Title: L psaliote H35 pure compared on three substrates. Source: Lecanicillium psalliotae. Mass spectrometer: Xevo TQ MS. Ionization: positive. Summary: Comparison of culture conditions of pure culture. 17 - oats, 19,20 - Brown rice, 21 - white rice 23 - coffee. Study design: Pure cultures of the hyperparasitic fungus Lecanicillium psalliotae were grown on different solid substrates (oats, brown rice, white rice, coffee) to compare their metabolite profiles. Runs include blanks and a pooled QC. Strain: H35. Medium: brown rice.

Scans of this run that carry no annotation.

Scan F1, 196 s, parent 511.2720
109.063 29,
129.085 28,
135.045 85,
140.067 31,
154.086 57,
157.985 34,
162.055 29,
166.052 39,
170.083 32,
180.065 35,
188.070 40,
193.055 32,
193.083 30,
194.079 29,
210.117 28,
215.117 29,
245.091 34,
271.113 40,
306.110 30,
306.133 29,
317.041 40,
333.118 54,
333.139 66,
339.201 32,
340.140 31,
359.099 100,
366.027 27,
381.205 65,
382.221 43,
396.148 25,
399.091 37,
434.166 56,
493.173 39,
494.138 25,
494.193 52,
495.193 26

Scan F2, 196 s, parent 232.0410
95.049 14,
112.074 12,
138.057 5,
154.085 6,
173.106 21,
178.121 8,
202.083 19,
203.089 14,
206.117 19,
215.118 100,
216.066 8,
216.120 14,
217.113 5

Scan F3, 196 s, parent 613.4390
84.079 24,
116.107 100,
123.115 12,
166.051 9,
166.154 9,
189.119 7,
216.113 9,
216.124 9,
226.109 23,
272.126 9,
274.102 10,
275.115 8,
288.122 12,
298.200 73,
299.208 36,
310.105 8,
324.219 18,
325.113 7,
331.048 8,
349.254 8,
399.282 50,
400.293 13,
416.233 7,
422.088 8,
422.176 8,
459.203 8,
480.074 8,
480.165 10,
481.358 13,
511.113 8,
511.726 9,
538.339 11,
540.143 8,
572.100 9,
574.205 8,
589.028 8

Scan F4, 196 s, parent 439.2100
140.069 8,
166.046 12,
194.083 13,
206.083 8,
217.085 11,
238.106 8,
257.114 8,
259.100 15,
264.120 9,
265.128 15,
266.090 31,
267.099 12,
270.114 14,
275.126 13,
281.116 7,
282.075 9,
283.094 21,
284.097 8,
286.109 19,
292.117 10,
293.118 13,
295.134 10,
296.097 8,
301.107 14,
302.106 8,
313.107 10,
323.091 11,
341.099 23,
348.163 8,
376.160 12,
378.207 21,
395.177 27,
404.146 9,
406.204 100,
407.208 26,
422.162 27

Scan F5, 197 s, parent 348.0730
125.027 46,
180.064 15,
185.061 18,
197.056 18,
202.112 16,
211.075 60,
228.061 15,
228.073 14,
231.081 23,
244.059 16,
249.041 25,
255.177 17,
256.060 56,
260.088 25,
261.114 16,
262.011 28,
284.060 51,
287.059 22,
288.095 19,
302.100 15,
303.116 14,
304.110 19,
306.091 40,
307.166 38,
315.074 16,
316.077 100,
317.082 21,
318.094 14,
321.115 14,
323.135 15,
323.152 16,
330.107 33,
330.138 17,
331.125 16,
332.087 19,
332.111 25

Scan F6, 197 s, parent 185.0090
118.064 9,
130.068 6,
146.060 20,
159.080 4,
166.050 100,
167.051 11,
167.063 6,
170.064 6

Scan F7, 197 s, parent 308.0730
119.052 4,
130.086 5,
136.074 17,
137.078 4,
138.054 5,
140.071 4,
141.101 8,
192.107 6,
193.085 13,
202.106 5,
210.109 4,
212.127 6,
230.083 5,
232.094 6,
233.091 6,
240.089 4,
243.160 6,
290.102 100,
290.142 5,
291.105 17,
292.105 6,
292.121 10,
293.108 4

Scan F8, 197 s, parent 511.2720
72.081 33,
107.051 28,
109.065 41,
121.062 53,
132.058 29,
135.046 100,
140.068 48,
145.016 39,
154.087 35,
167.071 33,
245.097 51,
262.106 67,
301.098 28,
310.212 40,
313.107 30,
333.135 35,
334.113 28,
340.137 76,
342.116 32,
346.224 28,
359.120 46,
365.077 40,
380.157 67,
381.197 29,
395.135 29,
399.269 34,
401.125 36,
406.097 37,
409.219 35,
449.989 29,
470.119 40,
492.212 42,
493.172 30,
494.199 61,
495.191 30,
496.156 37

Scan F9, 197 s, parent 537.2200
109.062 25,
119.049 33,
135.044 100,
137.055 28,
140.071 47,
153.064 27,
166.045 41,
180.063 22,
184.063 27,
193.049 46,
194.089 29,
195.068 22,
235.091 60,
246.115 32,
248.092 71,
251.990 31,
253.109 26,
257.078 25,
262.109 26,
266.012 28,
274.105 58,
313.123 31,
323.085 26,
330.131 25,
337.184 23,
341.096 24,
349.136 40,
354.098 24,
359.109 31,
405.135 24,
436.159 27,
440.155 41,
440.185 25,
506.472 23,
521.151 23,
521.208 48

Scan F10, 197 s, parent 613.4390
84.078 17,
116.106 100,
123.115 14,
137.061 10,
142.121 13,
166.157 14,
181.088 7,
188.031 7,
202.100 6,
216.124 20,
226.110 10,
262.110 8,
279.135 9,
298.199 71,
300.133 7,
324.211 10,
399.285 53,
400.178 6,
400.286 13,
414.110 6,
415.206 10,
416.224 14,
423.190 9,
435.173 8,
485.186 7,
494.190 8,
501.101 6,
541.217 6,
553.270 7,
572.085 9,
580.183 10,
580.260 13,
581.273 7,
596.196 12,
597.224 11,
598.248 8

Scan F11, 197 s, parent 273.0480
109.064 100,
135.040 20,
140.066 27,
149.062 24,
163.040 34,
166.050 94,
173.060 24,
176.072 17,
177.054 15,
203.037 19,
204.099 19,
206.074 23,
212.123 18,
218.117 17,
226.185 16,
227.158 35,
228.103 22,
229.099 29,
231.097 24,
232.099 29,
233.004 19,
246.107 59,
255.066 18,
255.107 19,
256.070 15,
256.101 59,
257.046 19,
257.068 17,
257.081 19,
257.096 36,
258.995 20,
259.045 17

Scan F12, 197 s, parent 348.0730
163.099 36,
176.072 23,
201.119 29,
212.087 31,
213.055 29,
222.091 23,
235.061 45,
236.064 25,
236.094 24,
237.132 29,
256.053 39,
256.069 45,
265.007 31,
266.006 28,
277.160 26,
284.054 30,
289.091 39,
295.100 26,
305.085 25,
306.098 29,
316.078 100,
316.099 36,
317.098 38,
318.091 33,
322.106 24,
322.145 27,
330.099 24,
331.093 22,
332.057 24,
332.112 71,
333.044 29,
333.076 31,
333.095 32

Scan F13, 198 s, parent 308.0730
74.060 10,
85.039 9,
136.078 27,
138.059 10,
154.085 9,
160.129 10,
171.074 25,
181.063 12,
185.057 9,
191.081 10,
193.086 25,
201.020 9,
205.070 14,
210.115 9,
227.114 20,
230.079 11,
231.087 11,
232.097 11,
233.127 21,
243.169 51,
243.189 16,
246.191 14,
248.134 9,
250.104 10,
262.133 19,
266.077 10,
267.120 12,
276.115 13,
278.104 12,
289.123 10,
290.102 100,
291.091 15,
292.114 43,
292.143 16

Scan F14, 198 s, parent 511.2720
109.064 100,
112.058 67,
132.105 34,
135.044 100,
140.072 52,
144.065 44,
154.092 42,
168.070 36,
180.069 94,
193.047 42,
194.087 41,
198.082 41,
200.091 34,
206.052 38,
208.057 36,
221.098 34,
224.095 39,
248.052 60,
262.109 39,
274.106 34,
288.119 42,
289.122 63,
310.205 49,
336.120 54,
336.154 34,
340.101 76,
364.162 38,
382.100 51,
394.130 36,
410.137 39,
437.130 47,
461.190 48,
482.140 51,
492.220 42,
495.187 44,
511.271 47

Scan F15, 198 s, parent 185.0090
115.053 4,
118.067 53,
132.044 4,
132.077 4,
142.067 16,
144.079 21,
144.094 7,
146.059 100,
147.063 5,
166.049 96,
167.034 6,
167.056 15,
170.058 20

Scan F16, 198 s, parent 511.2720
109.066 50,
111.046 18,
135.043 35,
139.031 16,
140.072 50,
149.059 23,
154.086 31,
169.130 11,
175.079 12,
180.066 68,
188.032 13,
193.052 17,
197.053 12,
197.129 11,
211.150 12,
222.085 11,
235.095 17,
248.093 22,
265.101 11,
270.134 12,
283.105 20,
288.123 100,
297.089 25,
299.093 11,
301.066 13,
306.134 13,
333.131 29,
340.135 30,
390.100 13,
396.948 20,
397.125 15,
420.162 16,
461.268 13,
470.152 13,
478.201 15,
511.264 44

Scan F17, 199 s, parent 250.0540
232.097 100,
233.100 13,
234.109 5

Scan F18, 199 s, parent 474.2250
123.116 7,
135.044 6,
140.070 10,
153.053 7,
166.050 5,
184.171 6,
203.055 19,
235.096 12,
248.091 10,
253.106 11,
260.113 100,
261.114 12,
378.117 7,
458.180 4,
474.229 52

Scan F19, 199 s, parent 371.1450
143.039 27,
159.202 7,
198.071 46,
211.091 15,
213.112 19,
215.062 8,
216.084 7,
232.066 9,
237.039 6,
237.075 7,
257.092 23,
257.110 77,
258.108 19,
264.063 6,
268.151 25,
271.062 8,
273.074 14,
275.119 6,
283.100 7,
312.135 42,
324.145 8,
325.169 46,
326.173 11,
327.076 8,
327.188 18,
328.173 9,
335.043 13,
338.041 8,
343.173 7,
344.073 7,
353.077 7,
355.050 7,
355.068 18,
355.145 6,
356.067 8,
356.110 100

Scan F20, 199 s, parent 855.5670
72.082 12,
86.096 88,
87.101 7,
135.044 4,
146.061 4,
166.054 5,
185.165 100,
186.169 10,
188.070 79,
189.064 5,
189.080 6,
205.097 41,
206.100 6,
213.157 39,
214.156 5,
231.177 4,
245.184 5,
274.106 6,
282.180 5,
318.181 65,
319.182 11,
319.200 4,
332.114 5,
344.250 4,
440.160 5,
454.156 6,
484.147 4,
496.074 5,
532.139 7,
654.133 7,
660.299 6,
701.132 7

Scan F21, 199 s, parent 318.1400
146.062 18,
188.070 100,
189.074 20,
205.096 8,
207.069 9,
211.076 9,
217.078 10,
233.102 10,
238.051 17,
257.080 17,
259.065 9,
273.092 12,
273.119 9,
273.136 11,
275.106 10,
279.082 13,
286.139 8,
289.076 8,
289.115 17,
299.089 11,
300.046 9,
300.110 13,
302.104 12,
304.094 11,
318.142 19

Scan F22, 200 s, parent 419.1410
243.087 46,
244.089 4,
257.116 5,
264.085 9,
265.087 4,
323.091 7,
341.125 5,
359.132 10,
360.137 4,
377.145 52,
378.145 10,
383.135 29,
384.141 6,
401.145 100,
402.148 28,
404.148 6

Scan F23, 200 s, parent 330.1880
84.082 23,
116.108 100,
123.119 13,
124.110 16,
142.123 15,
190.055 20,
230.083 12,
246.095 13,
258.072 15,
262.068 20,
271.084 16,
271.098 15,
271.113 19,
272.091 14,
276.104 15,
284.102 35,
284.116 20,
284.132 17,
291.078 16,
291.144 30,
293.015 28,
296.078 20,
311.071 16,
312.132 25,
312.186 18,
313.069 24,
313.107 29,
315.090 22,
315.112 18,
315.166 28,
316.086 16,
330.183 17

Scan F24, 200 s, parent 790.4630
86.098 51,
109.104 35,
121.069 87,
193.049 65,
220.098 33,
224.046 31,
259.099 49,
261.080 42,
279.177 44,
292.013 35,
303.063 42,
310.033 55,
364.093 42,
395.071 42,
454.154 34,
460.183 42,
462.092 33,
476.105 32,
486.033 48,
490.164 35,
516.100 100,
542.154 37,
547.180 33,
560.155 52,
615.202 32,
619.143 33,
619.175 34,
625.158 43,
627.181 65,
663.227 44,
673.232 34,
675.219 32,
737.223 33,
757.242 33,
773.297 56,
775.296 47

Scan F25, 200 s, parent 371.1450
130.078 21,
200.082 22,
215.073 13,
218.057 13,
231.114 31,
242.091 16,
251.055 15,
257.087 16,
257.111 14,
260.090 47,
271.055 17,
281.065 19,
296.111 15,
310.117 16,
314.102 14,
315.131 19,
316.082 18,
327.086 15,
330.064 17,
331.084 13,
335.036 27,
343.132 100,
344.087 17,
353.108 30,
354.101 40,
354.156 19,
355.069 25,
355.125 32,
356.111 88,
356.127 37

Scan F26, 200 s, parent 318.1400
146.059 15,
179.044 5,
186.055 5,
188.071 100,
189.078 10,
190.059 10,
205.099 14,
211.074 5,
214.141 6,
238.071 5,
256.141 6,
257.086 9,
260.132 6,
261.080 5,
262.022 5,
262.114 6,
272.178 7,
290.073 10,
291.047 6,
292.104 7,
300.126 5,
301.069 6,
301.144 8,
302.075 6,
302.133 5,
304.124 12,
318.142 12

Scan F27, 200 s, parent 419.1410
243.088 45,
244.090 6,
359.134 10,
377.146 51,
378.148 11,
383.135 30,
384.138 6,
401.146 100,
402.149 23

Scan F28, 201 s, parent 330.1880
119.085 32,
142.057 31,
191.050 60,
241.051 42,
255.036 34,
272.043 31,
272.113 37,
274.067 46,
284.115 46,
285.068 51,
285.124 82,
287.141 61,
291.143 98,
305.145 34,
311.094 34,
311.144 47,
312.085 68,
314.073 49,
314.102 100,
315.083 44,
315.105 33,
315.130 42,
315.188 43,
315.203 42,
315.325 36,
316.126 29,
316.181 34,
330.191 44

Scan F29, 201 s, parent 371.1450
70.060 13,
154.124 11,
164.064 10,
191.035 12,
217.082 12,
231.115 22,
260.085 12,
284.092 13,
287.143 11,
296.095 22,
310.121 9,
311.113 11,
315.134 12,
325.120 12,
326.099 13,
328.115 13,
328.175 9,
329.127 10,
338.044 9,
342.094 16,
343.130 100,
344.080 16,
344.117 10,
352.077 12,
352.116 11,
353.107 19,
353.148 10,
354.058 9,
354.088 30,
354.112 12,
354.128 19,
355.095 20,
356.078 11,
356.110 37,
356.178 16

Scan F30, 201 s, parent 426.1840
86.100 36,
120.081 29,
135.042 34,
136.080 32,
154.085 56,
169.133 100,
175.087 44,
203.118 53,
209.082 45,
227.087 84,
233.128 34,
235.140 46,
242.122 34,
244.115 78,
267.114 57,
270.090 45,
284.125 28,
296.100 40,
297.073 38,
313.110 27,
315.088 89,
315.123 27,
316.079 38,
319.165 43,
335.087 28,
340.167 37,
370.131 31,
382.173 40,
397.150 37,
409.103 40,
409.146 32,
410.159 38,
411.164 33,
412.149 43,
412.167 48,
426.185 36

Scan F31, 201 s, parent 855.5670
86.095 81,
120.083 18,
136.060 6,
140.070 30,
144.072 11,
144.083 6,
146.059 14,
160.131 30,
185.156 7,
185.165 13,
187.093 5,
188.069 100,
189.072 22,
197.129 91,
205.097 59,
206.097 20,
213.163 5,
221.047 10,
225.112 6,
225.123 24,
229.152 6,
248.019 11,
271.165 57,
272.174 9,
285.186 6,
301.161 9,
313.153 18,
318.180 94,
319.180 19,
465.118 15,
523.025 6,
543.104 9,
666.237 7,
698.333 21,
840.303 6,
840.373 7

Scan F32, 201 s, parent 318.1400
86.096 5,
144.080 5,
146.060 24,
188.071 100,
189.073 14,
205.097 14

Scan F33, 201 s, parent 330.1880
86.095 28,
109.107 18,
126.093 14,
172.135 21,
176.056 12,
185.096 12,
187.039 11,
199.113 15,
201.130 17,
209.051 12,
215.072 25,
245.088 13,
257.131 13,
269.086 15,
269.128 32,
270.072 18,
270.085 16,
285.186 13,
286.104 13,
291.136 23,
293.016 13,
297.076 20,
297.159 20,
297.181 20,
298.069 62,
302.130 17,
311.052 11,
312.135 12,
313.094 15,
314.099 52,
315.085 40,
315.194 100,
330.186 30

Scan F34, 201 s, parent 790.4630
81.070 40,
120.077 52,
135.040 44,
149.058 39,
160.140 39,
185.163 47,
187.113 44,
205.100 79,
213.161 100,
216.120 45,
235.098 53,
248.094 40,
281.151 38,
289.087 38,
313.150 59,
331.153 48,
390.184 38,
435.363 44,
451.167 70,
459.185 38,
487.187 40,
519.189 66,
528.198 64,
557.063 51,
641.177 54,
672.240 40,
674.224 52,
674.311 43,
679.226 40,
690.286 50,
691.262 48,
748.297 38,
772.234 40,
773.244 57,
774.294 54,
775.881 68

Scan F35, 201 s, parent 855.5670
86.096 91,
120.080 45,
136.060 9,
141.061 8,
146.061 9,
151.039 17,
154.083 9,
160.133 30,
177.094 9,
185.156 28,
185.166 71,
188.069 100,
195.066 8,
197.116 19,
197.130 51,
205.097 57,
213.156 34,
225.115 23,
261.278 10,
271.164 45,
271.176 16,
276.111 8,
288.124 10,
301.161 10,
313.153 11,
318.164 11,
318.183 25,
319.182 23,
333.106 14,
345.041 9,
376.225 8,
445.209 11,
508.065 8,
782.276 10,
840.280 10,
840.326 10

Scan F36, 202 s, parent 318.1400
84.048 5,
86.094 5,
144.078 14,
146.059 41,
147.065 6,
159.094 6,
188.070 100,
189.073 7,
189.085 6,
205.093 10,
248.083 4,
287.139 7,
300.086 4,
303.086 6,
304.168 6

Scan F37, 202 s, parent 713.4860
84.081 8,
123.116 7,
159.065 22,
166.158 5,
202.104 5,
216.123 100,
217.126 12,
242.138 7,
285.180 4,
298.201 36,
299.204 6,
499.300 35,
500.303 9,
581.377 4

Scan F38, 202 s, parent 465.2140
136.073 8,
180.088 11,
206.083 7,
232.097 11,
246.115 9,
248.092 8,
250.105 8,
260.095 7,
292.117 20,
292.180 6,
302.144 6,
306.132 29,
307.205 6,
320.111 24,
321.118 10,
322.130 7,
333.140 6,
334.127 44,
335.131 14,
335.152 9,
336.148 12,
338.060 17,
347.157 8,
349.130 11,
373.175 16,
374.176 6,
387.189 7,
391.178 6,
405.202 18,
406.200 6,
433.194 100,
434.200 32,
434.221 6,
446.178 7,
447.212 73,
448.217 17

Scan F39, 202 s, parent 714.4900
84.081 8,
99.045 5,
102.092 5,
123.116 9,
159.065 19,
166.158 7,
216.123 100,
217.126 14,
242.133 8,
298.200 32,
299.207 7,
499.301 29,
500.304 14

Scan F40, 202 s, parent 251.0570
232.097 93,
233.100 16,
234.113 100,
235.115 13
